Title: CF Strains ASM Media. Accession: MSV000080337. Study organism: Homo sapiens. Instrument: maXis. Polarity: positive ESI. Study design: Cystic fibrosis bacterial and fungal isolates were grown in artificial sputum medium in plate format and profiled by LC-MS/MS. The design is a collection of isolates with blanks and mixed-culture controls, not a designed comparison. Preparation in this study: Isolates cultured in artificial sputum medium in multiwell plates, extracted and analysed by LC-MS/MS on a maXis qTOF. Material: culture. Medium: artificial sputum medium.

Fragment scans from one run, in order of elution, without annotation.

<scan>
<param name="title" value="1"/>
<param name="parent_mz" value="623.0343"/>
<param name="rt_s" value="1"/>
<mz_array>248.9774 290.9287 291.9392 311.9425 351.9635 393.9749 395.9638 455.9885 475.9838 477.9861 496.0020 540.0061 558.0165 623.0351</mz_array>
<intensity_array>207 153 171 157 169 174 142 220 358 272 169 999 446 788</intensity_array>
</scan>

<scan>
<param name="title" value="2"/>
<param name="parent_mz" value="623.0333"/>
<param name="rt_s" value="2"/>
<mz_array>229.9246 331.9560 393.9729 413.9803 415.9701 439.8253 455.9831 475.9983 477.9921 540.0058 541.0069 558.0217 602.0167 623.0331</mz_array>
<intensity_array>126 174 156 198 204 132 354 234 346 969 229 198 190 999</intensity_array>
</scan>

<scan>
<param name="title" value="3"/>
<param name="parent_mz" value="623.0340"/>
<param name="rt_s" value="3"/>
<mz_array>184.9629 204.9701 289.9378 334.9363 351.9603 393.9702 413.9799 415.9721 455.9877 475.9887 477.9920 540.0072 558.0198 623.0348</mz_array>
<intensity_array>109 136 143 142 203 206 300 288 146 118 279 729 154 999</intensity_array>
</scan>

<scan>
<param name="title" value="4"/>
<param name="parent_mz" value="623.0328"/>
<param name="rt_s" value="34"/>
<mz_array>222.0184 294.9384 332.9495 393.9675 413.9811 415.9720 416.9568 455.9796 475.9953 477.9951 507.2377 540.0061 558.0195 623.0316</mz_array>
<intensity_array>124 140 147 127 149 164 147 290 225 530 129 999 415 767</intensity_array>
</scan>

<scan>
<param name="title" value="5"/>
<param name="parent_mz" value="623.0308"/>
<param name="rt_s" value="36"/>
<mz_array>253.1344 291.9475 332.0612 393.9729 395.9615 413.9835 455.9818 475.9975 477.9907 540.0059 541.0111 558.0196 602.0203 623.0292</mz_array>
<intensity_array>147 265 155 268 201 181 188 468 354 999 313 509 233 982</intensity_array>
</scan>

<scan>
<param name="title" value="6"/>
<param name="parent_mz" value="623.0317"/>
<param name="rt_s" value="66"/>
<mz_array>290.9267 351.9595 393.9698 395.9706 396.9429 413.9758 415.9743 455.9862 475.9909 477.9933 540.0049 541.0043 558.0185 623.0300</mz_array>
<intensity_array>155 245 318 216 222 487 373 485 224 349 999 208 287 919</intensity_array>
</scan>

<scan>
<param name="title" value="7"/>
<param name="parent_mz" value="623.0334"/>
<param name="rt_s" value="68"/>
<mz_array>212.9207 393.9683 415.9727 433.9860 455.9861 457.9827 475.9916 477.9857 478.9886 540.0046 541.0049 558.0137 597.1034 623.0359</mz_array>
<intensity_array>118 166 125 119 222 131 141 210 140 999 307 365 121 502</intensity_array>
</scan>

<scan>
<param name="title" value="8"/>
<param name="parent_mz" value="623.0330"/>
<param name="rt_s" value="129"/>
<mz_array>291.9382 292.9240 393.9778 413.9756 415.9808 455.9899 457.9768 475.9904 477.9852 478.9849 540.0062 541.0089 558.0214 623.0303</mz_array>
<intensity_array>209 149 287 259 253 161 309 348 476 179 888 273 655 999</intensity_array>
</scan>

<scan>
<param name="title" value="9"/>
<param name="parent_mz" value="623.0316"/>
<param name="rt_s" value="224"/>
<mz_array>120.0804 320.1248 351.9480 371.9679 393.9636 415.9787 455.9857 475.9958 477.9891 540.0049 541.0081 558.0132 559.0071 623.0378</mz_array>
<intensity_array>282 199 238 225 223 202 361 225 333 753 301 452 204 999</intensity_array>
</scan>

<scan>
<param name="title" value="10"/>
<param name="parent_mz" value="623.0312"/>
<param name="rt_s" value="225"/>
<mz_array>121.0838 129.1045 359.1096 372.9522 393.9703 405.2079 413.9754 455.9901 457.9838 476.9941 477.9910 540.0076 558.0170 623.0298</mz_array>
<intensity_array>171 155 157 243 212 212 227 275 160 191 297 736 472 999</intensity_array>
</scan>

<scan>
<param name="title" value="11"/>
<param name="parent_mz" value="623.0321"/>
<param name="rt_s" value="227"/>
<mz_array>125.9940 188.1400 212.0878 331.9580 353.9547 372.9599 373.9633 455.9862 475.9897 477.9885 485.9400 540.0129 540.0877 623.0355</mz_array>
<intensity_array>223 188 193 185 307 180 378 269 195 618 226 446 238 999</intensity_array>
</scan>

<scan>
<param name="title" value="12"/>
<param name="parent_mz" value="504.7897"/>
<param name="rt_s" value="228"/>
<mz_array>103.0513 213.0826 224.1467 230.1132 231.1130 231.1437 304.1613 313.1328 328.1781 410.2687 439.2664 449.1200 468.2489 469.2399</mz_array>
<intensity_array>130 196 161 999 190 131 133 143 151 149 147 232 177 175</intensity_array>
</scan>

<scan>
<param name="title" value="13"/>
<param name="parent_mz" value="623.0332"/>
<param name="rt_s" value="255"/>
<mz_array>287.9450 331.9572 351.9636 353.9535 373.9633 413.9801 415.9689 455.9884 458.0034 476.0053 477.9917 540.0074 558.0103 623.0340</mz_array>
<intensity_array>182 291 219 231 176 260 196 221 244 221 369 976 364 999</intensity_array>
</scan>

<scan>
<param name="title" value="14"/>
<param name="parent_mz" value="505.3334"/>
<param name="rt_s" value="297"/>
<mz_array>131.0019 143.0930 198.9717 216.8766 230.1265 234.1516 284.8535 285.1645 339.2183 341.9242 358.9814 405.2794 469.2545 505.3339</mz_array>
<intensity_array>139 127 116 105 130 116 162 105 139 155 139 164 134 999</intensity_array>
</scan>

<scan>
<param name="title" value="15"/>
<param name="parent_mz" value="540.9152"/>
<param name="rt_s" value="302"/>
<mz_array>110.0691 132.0964 200.9537 202.9524 210.0668 211.0702 352.9477 354.9472 355.9548 379.0332 381.0297 382.0369 538.9230 540.9158</mz_array>
<intensity_array>154 128 165 321 399 154 748 524 195 415 999 403 146 215</intensity_array>
</scan>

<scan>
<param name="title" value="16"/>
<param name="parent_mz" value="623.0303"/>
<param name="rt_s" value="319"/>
<mz_array>131.0065 228.9820 260.1655 353.9561 393.9718 413.9791 415.9686 455.9810 477.9892 478.9980 540.0071 541.0155 558.0268 623.0317</mz_array>
<intensity_array>192 165 176 301 184 224 285 346 250 200 954 197 312 999</intensity_array>
</scan>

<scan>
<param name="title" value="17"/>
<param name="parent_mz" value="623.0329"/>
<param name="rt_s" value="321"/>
<mz_array>331.9471 393.9747 394.9734 415.9727 455.9923 475.9986 476.9917 477.9965 478.9940 540.0057 541.0128 558.0192 602.0251 623.0331</mz_array>
<intensity_array>147 187 153 189 105 291 193 444 117 534 115 230 109 999</intensity_array>
</scan>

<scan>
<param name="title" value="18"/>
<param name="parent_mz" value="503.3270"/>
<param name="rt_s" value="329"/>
<mz_array>244.1697 245.1725 260.1651 261.1682 261.2003</mz_array>
<intensity_array>999 333 978 168 42</intensity_array>
</scan>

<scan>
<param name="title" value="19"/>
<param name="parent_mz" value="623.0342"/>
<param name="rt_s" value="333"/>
<mz_array>329.9569 331.9501 393.9730 409.1504 413.9823 415.9726 455.9918 475.9979 477.9899 540.0033 541.0118 558.0355 621.4149 623.0315</mz_array>
<intensity_array>265 250 196 199 174 170 216 194 422 515 265 263 999 997</intensity_array>
</scan>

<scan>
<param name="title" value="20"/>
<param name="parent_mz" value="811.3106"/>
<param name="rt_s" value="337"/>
<mz_array>148.0697 151.0085 164.9391 409.0098 409.1625 409.4200 410.1744 425.1378 426.1411 427.1335 428.1461</mz_array>
<intensity_array>43 46 44 42 182 42 45 999 258 100 51</intensity_array>
</scan>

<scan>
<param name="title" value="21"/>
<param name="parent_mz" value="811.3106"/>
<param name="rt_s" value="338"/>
<mz_array>409.1675 410.1667 425.1376 426.1409 427.1365</mz_array>
<intensity_array>65 45 999 170 118</intensity_array>
</scan>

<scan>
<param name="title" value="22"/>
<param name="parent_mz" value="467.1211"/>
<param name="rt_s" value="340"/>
<mz_array>184.0749 195.0792 237.1388 273.0336 280.1013 281.0636 297.9598 318.0554 334.2303 347.0412 408.1615 409.1609 410.1696 451.0050</mz_array>
<intensity_array>104 107 102 100 114 104 102 112 114 90 90 999 209 102</intensity_array>
</scan>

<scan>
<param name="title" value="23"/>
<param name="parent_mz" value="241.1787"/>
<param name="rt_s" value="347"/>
<mz_array>130.0638 158.0580 159.0690 160.0737 161.1191 161.9124 168.0821 169.0670 172.0767 173.0806 181.0640 184.0759 186.0855 209.0617</mz_array>
<intensity_array>186 135 999 106 129 119 133 111 207 111 92 121 108 156</intensity_array>
</scan>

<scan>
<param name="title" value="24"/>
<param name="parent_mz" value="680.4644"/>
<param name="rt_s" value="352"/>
<mz_array>205.0513 259.1817 336.2245 344.9628 409.1574 462.8253 469.1469 486.3116 515.9449 561.3267 635.0502 639.0339 676.3879 680.4545</mz_array>
<intensity_array>261 222 227 222 232 270 299 208 285 232 208 208 212 999</intensity_array>
</scan>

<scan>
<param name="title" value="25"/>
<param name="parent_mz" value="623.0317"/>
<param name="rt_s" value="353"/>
<mz_array>243.9352 248.9763 289.9417 310.0098 393.9657 433.9992 455.9891 476.0001 477.9865 495.9949 540.0112 541.0068 558.0248 623.0280</mz_array>
<intensity_array>149 147 171 167 234 165 220 238 454 154 999 280 180 636</intensity_array>
</scan>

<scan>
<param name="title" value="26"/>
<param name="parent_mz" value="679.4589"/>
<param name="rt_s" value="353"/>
<mz_array>149.0119 202.1328 290.7535 295.0707 318.8605 344.9335 423.9372 437.2021 438.1794 483.0909 514.1227 664.2220 664.2681 679.4539</mz_array>
<intensity_array>94 106 131 98 131 106 142 111 88 96 144 100 111 999</intensity_array>
</scan>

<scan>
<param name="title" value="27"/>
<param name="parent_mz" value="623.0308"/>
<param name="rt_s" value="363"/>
<mz_array>169.0206 271.9280 286.1791 289.9456 393.9792 455.9853 475.9912 477.9948 501.6605 540.0057 540.0734 558.0195 621.4370 623.0391</mz_array>
<intensity_array>239 202 202 248 245 202 248 618 239 999 261 379 276 946</intensity_array>
</scan>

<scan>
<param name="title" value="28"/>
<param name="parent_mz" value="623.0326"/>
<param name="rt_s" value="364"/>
<mz_array>133.1058 271.9477 274.9291 331.9668 395.9679 399.8195 434.9736 453.1952 477.9929 478.9945 519.9995 540.0033 558.0064 623.0312</mz_array>
<intensity_array>189 192 274 272 224 179 197 170 456 242 179 988 429 999</intensity_array>
</scan>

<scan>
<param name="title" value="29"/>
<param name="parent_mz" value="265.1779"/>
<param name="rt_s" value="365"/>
<mz_array>92.0664 129.9960 130.0685 145.0527 154.0649 155.0726 159.0702 160.0374 177.0442 183.0682 184.0741 196.0760 210.0903 211.0999</mz_array>
<intensity_array>119 114 123 208 123 106 415 104 203 380 106 357 999 267</intensity_array>
</scan>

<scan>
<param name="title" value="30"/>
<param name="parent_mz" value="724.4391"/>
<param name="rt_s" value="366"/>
<mz_array>437.1937 438.1956 439.1974</mz_array>
<intensity_array>999 345 105</intensity_array>
</scan>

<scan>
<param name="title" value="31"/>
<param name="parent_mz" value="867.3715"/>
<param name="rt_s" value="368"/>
<mz_array>393.3116 437.1938 453.1682 454.1699 455.1692 531.8151 562.0437</mz_array>
<intensity_array>43 158 999 340 125 42 43</intensity_array>
</scan>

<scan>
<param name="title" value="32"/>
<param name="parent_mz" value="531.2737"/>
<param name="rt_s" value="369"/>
<mz_array>52.9835 114.0961 119.0853 131.0907 133.0709 149.0145 195.2376 198.8789 263.1269 269.0869 366.9646 437.1945 437.2816 438.1974</mz_array>
<intensity_array>78 77 110 72 80 78 82 71 76 69 77 999 72 328</intensity_array>
</scan>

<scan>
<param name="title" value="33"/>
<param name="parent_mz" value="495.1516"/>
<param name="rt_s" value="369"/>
<mz_array>131.0065 151.0353 175.0879 184.0764 219.1454 229.1023 244.1199 244.2100 353.1411 437.0654 437.1928 437.2607 438.1918 439.1972</mz_array>
<intensity_array>148 139 120 349 106 127 167 108 106 108 999 106 408 125</intensity_array>
</scan>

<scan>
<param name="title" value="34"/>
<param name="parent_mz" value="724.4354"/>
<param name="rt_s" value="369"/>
<mz_array>246.9919 339.9641 419.1299 437.1911 438.1939 439.1291 439.2049 440.2796 441.0641 509.1413 567.0549 630.9252 663.1729 713.5876</mz_array>
<intensity_array>83 83 135 999 245 100 112 90 89 85 87 102 117 102</intensity_array>
</scan>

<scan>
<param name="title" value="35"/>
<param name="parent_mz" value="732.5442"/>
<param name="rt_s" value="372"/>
<mz_array>53.0109 117.0901 119.0862 151.0083 164.9261 175.1311 184.0747 337.0307 398.9490 435.1430 437.1935 437.2452 437.2807 438.1967</mz_array>
<intensity_array>96 187 89 99 112 136 184 90 115 116 999 166 172 274</intensity_array>
</scan>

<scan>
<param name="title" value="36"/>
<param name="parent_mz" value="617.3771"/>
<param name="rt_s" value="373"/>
<mz_array>155.0334 163.0803 191.0244 273.1581 277.1810 320.1829 321.1874 324.1428 366.7126 393.9695 437.1906 447.1752 508.9878 580.3518</mz_array>
<intensity_array>93 75 74 69 75 999 110 104 70 113 85 77 79 70</intensity_array>
</scan>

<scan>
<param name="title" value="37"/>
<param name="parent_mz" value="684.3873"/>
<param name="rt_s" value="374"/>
<mz_array>82.9881 131.0016 151.0082 220.0641 221.1624 270.1855 271.1920 272.2003 273.2012 296.2223 437.1949 438.1981 593.0340 637.0904</mz_array>
<intensity_array>46 53 50 47 49 999 192 680 119 46 48 59 50 58</intensity_array>
</scan>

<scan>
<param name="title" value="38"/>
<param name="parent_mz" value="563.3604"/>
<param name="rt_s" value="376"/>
<mz_array>161.8668 162.0262 237.1754 259.0858 272.0621 272.1986 273.2057 288.1950 289.1982 292.1667 293.1732 294.0098 294.1850 295.1952</mz_array>
<intensity_array>146 120 127 125 141 414 414 211 182 583 190 112 999 222</intensity_array>
</scan>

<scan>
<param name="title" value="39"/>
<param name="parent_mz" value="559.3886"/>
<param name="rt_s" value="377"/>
<mz_array>270.1849 271.1878 272.2008 273.2029 274.2081 287.1839 288.1963 289.2002</mz_array>
<intensity_array>305 70 999 331 61 42 908 220</intensity_array>
</scan>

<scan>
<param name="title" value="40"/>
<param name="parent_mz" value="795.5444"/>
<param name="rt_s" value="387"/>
<mz_array>117.0912 147.0168 155.1105 210.1871 264.0531 281.1438 309.8386 321.1473 437.2153 549.0096 596.7198 649.0435 792.6010 795.5425</mz_array>
<intensity_array>114 105 100 91 101 96 98 119 108 91 85 123 135 999</intensity_array>
</scan>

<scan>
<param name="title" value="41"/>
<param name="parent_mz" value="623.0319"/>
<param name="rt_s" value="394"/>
<mz_array>289.9397 291.9381 307.1190 351.9619 371.1754 413.9818 415.9708 456.0110 475.9947 477.9913 540.0094 558.0187 621.4297 623.0367</mz_array>
<intensity_array>373 165 181 174 197 234 190 165 273 328 651 639 284 999</intensity_array>
</scan>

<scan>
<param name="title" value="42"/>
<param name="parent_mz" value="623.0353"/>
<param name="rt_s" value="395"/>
<mz_array>86.0935 287.9507 298.2244 300.2807 314.2087 329.9633 365.3823 449.1990 455.9930 477.9889 499.0681 540.0056 558.0236 623.0328</mz_array>
<intensity_array>183 188 154 152 388 163 150 183 170 335 225 443 236 999</intensity_array>
</scan>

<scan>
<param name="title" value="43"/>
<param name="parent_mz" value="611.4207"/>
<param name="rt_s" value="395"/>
<mz_array>149.0169 172.0810 185.1284 218.9101 296.2010 298.2183 299.2157 300.2256 313.2324 314.2130 315.2165 428.8511 482.1308 492.3764</mz_array>
<intensity_array>101 145 111 143 176 790 355 158 183 999 266 111 104 111</intensity_array>
</scan>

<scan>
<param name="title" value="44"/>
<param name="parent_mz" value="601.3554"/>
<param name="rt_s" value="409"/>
<mz_array>142.1221 153.0944 158.0306 211.1321 267.1588 328.2971 356.1584 357.1495 357.1874 412.8578 504.1167 567.0691 599.4325 601.3530</mz_array>
<intensity_array>88 82 123 95 82 102 119 79 386 84 85 90 98 999</intensity_array>
</scan>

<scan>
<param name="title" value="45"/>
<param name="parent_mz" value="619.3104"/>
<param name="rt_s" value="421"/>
<mz_array>83.0497 133.0849 149.0603 167.0902 333.9525 352.9427 375.0814 462.4149 475.9996 500.3561 540.0035 552.1852 558.0166 619.3090</mz_array>
<intensity_array>172 180 188 221 177 218 177 197 186 175 311 180 251 999</intensity_array>
</scan>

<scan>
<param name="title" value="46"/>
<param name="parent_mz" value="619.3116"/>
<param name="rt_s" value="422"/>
<mz_array>104.1316 127.9878 184.0667 241.3046 300.2356 348.2160 413.9749 414.9969 455.9898 475.9936 477.9908 540.0077 558.0225 619.3092</mz_array>
<intensity_array>312 334 312 295 414 440 308 343 365 533 334 801 475 999</intensity_array>
</scan>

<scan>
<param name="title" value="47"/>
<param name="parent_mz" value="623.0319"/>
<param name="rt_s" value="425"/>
<mz_array>184.0723 265.0145 283.0163 341.3042 353.9558 393.9997 415.9652 443.2581 477.9854 478.9820 540.0033 541.0089 558.0136 623.0342</mz_array>
<intensity_array>204 291 432 663 291 199 224 216 365 246 999 196 318 793</intensity_array>
</scan>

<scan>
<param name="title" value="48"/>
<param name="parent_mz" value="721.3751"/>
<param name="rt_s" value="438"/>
<mz_array>122.0702 131.0693 133.0826 138.0682 177.1165 184.0713 291.2323 358.2699 525.2273 526.2361 577.5161 578.5253 719.4994 721.3804</mz_array>
<intensity_array>152 146 172 143 141 177 197 148 999 224 166 172 343 291</intensity_array>
</scan>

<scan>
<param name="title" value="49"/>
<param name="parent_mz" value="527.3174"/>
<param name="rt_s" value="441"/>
<mz_array>108.0543 167.9802 169.0437 184.0746 211.1290 229.1497 256.2676 357.1855 358.1924 381.2560 382.2628 465.2350 483.2533 527.3161</mz_array>
<intensity_array>123 189 318 340 787 129 129 359 260 791 251 627 158 999</intensity_array>
</scan>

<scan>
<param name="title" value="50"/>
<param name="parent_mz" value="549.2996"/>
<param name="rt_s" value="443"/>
<mz_array>104.9921 112.9775 121.0631 139.0788 149.0194 215.1058 233.1121 250.1977 260.1040 379.1698 380.1729 381.1885 396.1464 487.3729</mz_array>
<intensity_array>119 72 95 72 76 97 130 72 77 999 170 73 74 74</intensity_array>
</scan>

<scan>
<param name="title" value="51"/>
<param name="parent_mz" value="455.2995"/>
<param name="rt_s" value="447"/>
<mz_array>111.1178 131.0090 181.1579 190.0207 199.1092 267.1566 267.1936 268.1623 302.2060 311.0787 319.0705 327.1781 400.1297 455.2982</mz_array>
<intensity_array>58 45 43 48 50 291 46 139 49 50 44 49 43 999</intensity_array>
</scan>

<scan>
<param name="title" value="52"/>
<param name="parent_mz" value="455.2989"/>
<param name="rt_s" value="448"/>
<mz_array>93.0742 121.0636 143.0904 157.0075 177.1242 211.1279 267.1564 267.1935 268.1577 269.1583 296.1986 315.1796 382.2608 455.2973</mz_array>
<intensity_array>44 52 40 41 44 63 426 42 79 60 41 47 49 999</intensity_array>
</scan>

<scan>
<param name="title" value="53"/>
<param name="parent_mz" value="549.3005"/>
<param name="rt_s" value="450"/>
<mz_array>81.0672 104.9955 149.0152 149.1283 174.8667 215.0997 233.1101 351.1362 379.1711 380.1707 381.1761 391.6805 488.2775 549.3013</mz_array>
<intensity_array>89 99 155 90 107 182 154 108 999 215 160 90 96 145</intensity_array>
</scan>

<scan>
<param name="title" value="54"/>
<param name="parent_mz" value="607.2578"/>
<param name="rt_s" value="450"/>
<mz_array>107.0854 117.0514 149.0142 162.9941 203.0239 206.0145 233.1080 255.2032 273.2064 366.1914 379.1687 380.1714 437.7424 549.2973</mz_array>
<intensity_array>159 139 163 155 146 141 202 174 222 146 999 246 163 398</intensity_array>
</scan>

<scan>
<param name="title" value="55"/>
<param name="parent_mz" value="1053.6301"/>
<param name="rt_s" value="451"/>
<mz_array>286.0709 358.9618 405.2465 448.9129 527.3123 527.3428 546.3616 549.2986 550.2979 551.3184 740.6649 810.0529 814.4265 910.5508</mz_array>
<intensity_array>86 89 83 87 95 107 110 999 463 184 89 84 87 87</intensity_array>
</scan>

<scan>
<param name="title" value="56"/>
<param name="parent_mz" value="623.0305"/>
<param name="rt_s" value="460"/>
<mz_array>184.0758 280.2610 321.2410 393.9619 413.9783 475.9856 476.0227 477.9890 540.0032 558.0151 563.3257 620.4369 621.4247 623.0294</mz_array>
<intensity_array>514 308 398 415 423 349 320 814 764 575 325 485 300 999</intensity_array>
</scan>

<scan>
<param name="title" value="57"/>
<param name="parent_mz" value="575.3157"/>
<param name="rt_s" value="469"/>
<mz_array>95.0833 104.9920 197.0135 233.1143 316.1297 371.2454 376.7465 377.1518 379.1696 380.1735 381.1781 449.2757 518.2959 575.3203</mz_array>
<intensity_array>53 92 48 105 52 58 63 62 999 276 68 51 50 178</intensity_array>
</scan>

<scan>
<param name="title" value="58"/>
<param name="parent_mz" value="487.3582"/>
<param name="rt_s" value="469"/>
<mz_array>139.0391 189.1637 223.0795 243.2881 314.1500 327.1704 369.2068 400.3439 407.0176 448.2482 461.2319 472.3509 485.3728 487.3613</mz_array>
<intensity_array>104 60 95 72 107 63 63 75 76 96 66 67 80 999</intensity_array>
</scan>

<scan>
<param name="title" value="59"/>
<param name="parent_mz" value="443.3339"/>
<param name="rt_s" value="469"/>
<mz_array>111.0506 162.1400 163.1211 179.0022 184.0749 193.9812 215.0885 237.2275 283.2659 284.2753 380.3279 400.2524 429.3612 443.3343</mz_array>
<intensity_array>115 100 111 91 111 86 95 95 116 123 93 101 93 999</intensity_array>
</scan>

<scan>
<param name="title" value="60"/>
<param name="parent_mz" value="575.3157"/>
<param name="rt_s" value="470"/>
<mz_array>104.9905 110.0994 149.1356 184.0721 215.1073 226.1180 233.1108 379.1691 379.2338 380.1728 381.1697 420.2004 573.3546 575.3121</mz_array>
<intensity_array>50 53 44 46 64 43 95 999 63 248 63 52 46 147</intensity_array>
</scan>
